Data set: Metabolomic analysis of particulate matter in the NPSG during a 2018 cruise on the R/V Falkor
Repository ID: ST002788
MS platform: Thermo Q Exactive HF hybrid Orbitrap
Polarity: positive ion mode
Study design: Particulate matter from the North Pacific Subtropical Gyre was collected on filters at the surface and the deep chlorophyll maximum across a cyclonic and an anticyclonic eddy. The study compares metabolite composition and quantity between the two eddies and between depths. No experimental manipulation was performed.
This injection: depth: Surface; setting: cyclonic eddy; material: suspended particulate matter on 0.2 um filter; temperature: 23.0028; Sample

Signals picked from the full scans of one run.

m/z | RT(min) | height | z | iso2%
213.109 | 6.69 | 2.8e5 | - | -
110.035 | 6.69 | 1.2e5 | - | -
190.013 | 6.69 | 8.3e4 | - | -
215.065 | 6.69 | 7.5e4 | - | -
271.190 | 6.69 | 6.4e4 | - | -
319.195 | 6.69 | 5.9e4 | - | -
156.052 | 6.70 | 8.1e4 | - | -
138.028 | 6.72 | 1.4e5 | - | -
216.123 | 6.72 | 9.6e4 | - | -
394.207 | 6.72 | 8.5e4 | - | -
153.102 | 6.72 | 8.3e4 | - | -
122.105 | 6.72 | 7.7e4 | - | -
303.106 | 6.72 | 7.6e4 | - | -
357.191 | 6.72 | 7.0e4 | - | -
126.092 | 6.72 | 6.7e4 | - | -
366.249 | 6.72 | 6.5e4 | - | -
237.112 | 6.72 | 6.0e4 | - | -
179.054 | 6.72 | 5.4e4 | - | -
135.030 | 6.73 | 2.8e5 | - | -
256.079 | 6.73 | 2.3e5 | - | -
325.088 | 6.73 | 2.1e5 | - | -
153.041 | 6.73 | 1.2e5 | - | -
216.107 | 6.73 | 1.1e5 | - | -
328.086 | 6.73 | 1.1e5 | - | -
167.143 | 6.73 | 7.1e4 | - | -
147.081 | 6.73 | 6.7e4 | - | -
105.045 | 6.73 | 6.1e4 | - | -
259.077 | 6.73 | 6.0e4 | - | -
125.108 | 6.75 | 1.8e5 | - | -
152.082 | 6.75 | 7.2e4 | - | -
140.079 | 6.75 | 6.1e4 | - | -
200.128 | 6.76 | 7.8e4 | - | -
218.103 | 6.76 | 7.6e4 | - | -
205.122 | 6.78 | 6.3e4 | - | -
90.056 | 6.79 | 8.5e4 | - | -
144.102 | 6.81 | 7.4e4 | - | -
69.045 | 6.82 | 1.8e5 | - | -
75.100 | 6.84 | 5.1e4 | - | -
84.081 | 6.87 | 6.2e4 | - | -
203.092 | 6.87 | 6.0e4 | - | -
168.102 | 6.89 | 1.8e5 | - | -
243.207 | 6.89 | 5.6e4 | - | -
122.032 | 6.90 | 2.1e5 | - | -
166.071 | 6.90 | 1.1e5 | - | -
73.077 | 6.90 | 9.6e4 | - | -
227.091 | 6.90 | 7.2e4 | - | -
147.080 | 6.90 | 6.3e4 | - | -
168.069 | 6.91 | 2.5e5 | - | -
206.139 | 6.91 | 1.5e5 | - | -
130.050 | 6.91 | 1.1e5 | - | -
85.029 | 6.91 | 9.1e4 | - | -
391.284 | 6.91 | 6.1e4 | - | -
338.181 | 6.91 | 6.1e4 | - | -
212.136 | 6.91 | 5.3e4 | - | -
358.222 | 6.93 | 5.7e4 | - | -
462.270 | 6.93 | 5.6e4 | - | -
189.123 | 6.96 | 3.0e5 | - | -
158.154 | 6.96 | 1.8e5 | - | -
452.249 | 6.96 | 5.9e4 | - | -
434.275 | 6.98 | 7.4e4 | - | -
240.123 | 6.98 | 7.4e4 | - | -
140.071 | 6.98 | 6.9e4 | - | -
222.149 | 6.98 | 6.7e4 | - | -
184.105 | 6.98 | 6.0e4 | - | -
367.094 | 6.99 | 2.1e5 | - | -
63.064 | 6.99 | 1.6e5 | - | -
194.085 | 6.99 | 1.2e5 | - | -
244.118 | 6.99 | 9.1e4 | - | -
144.085 | 6.99 | 7.8e4 | - | -
269.011 | 6.99 | 7.5e4 | - | -
127.112 | 6.99 | 6.5e4 | - | -
256.155 | 6.99 | 6.2e4 | - | -
139.087 | 6.99 | 6.2e4 | - | -
281.175 | 6.99 | 5.9e4 | - | -
149.082 | 6.99 | 5.8e4 | - | -
406.208 | 6.99 | 5.8e4 | - | -
72.081 | 7.01 | 2.6e5 | - | -
313.000 | 7.01 | 1.1e5 | - | -
98.061 | 7.01 | 9.8e4 | - | -
163.033 | 7.01 | 9.7e4 | - | -
344.207 | 7.01 | 7.8e4 | - | -
221.154 | 7.01 | 7.3e4 | - | -
343.174 | 7.01 | 6.2e4 | - | -
83.015 | 7.02 | 9.5e4 | - | -
172.181 | 7.02 | 6.9e4 | - | -
237.112 | 7.02 | 6.5e4 | - | -
125.130 | 7.04 | 6.9e4 | - | -
232.118 | 7.04 | 6.7e4 | - | -
237.987 | 7.04 | 6.4e4 | - | -
243.159 | 7.04 | 6.3e4 | - | -
331.175 | 7.05 | 7.8e4 | - | -
318.155 | 7.05 | 6.9e4 | - | -
354.051 | 7.05 | 6.8e4 | - | -
147.092 | 7.05 | 6.5e4 | - | -
113.096 | 7.05 | 6.2e4 | - | -
341.158 | 7.05 | 6.2e4 | - | -
260.186 | 7.05 | 5.8e4 | - | -
183.029 | 7.07 | 2.2e5 | - | -
191.074 | 7.07 | 2.2e5 | - | -
175.112 | 7.07 | 8.2e4 | - | -
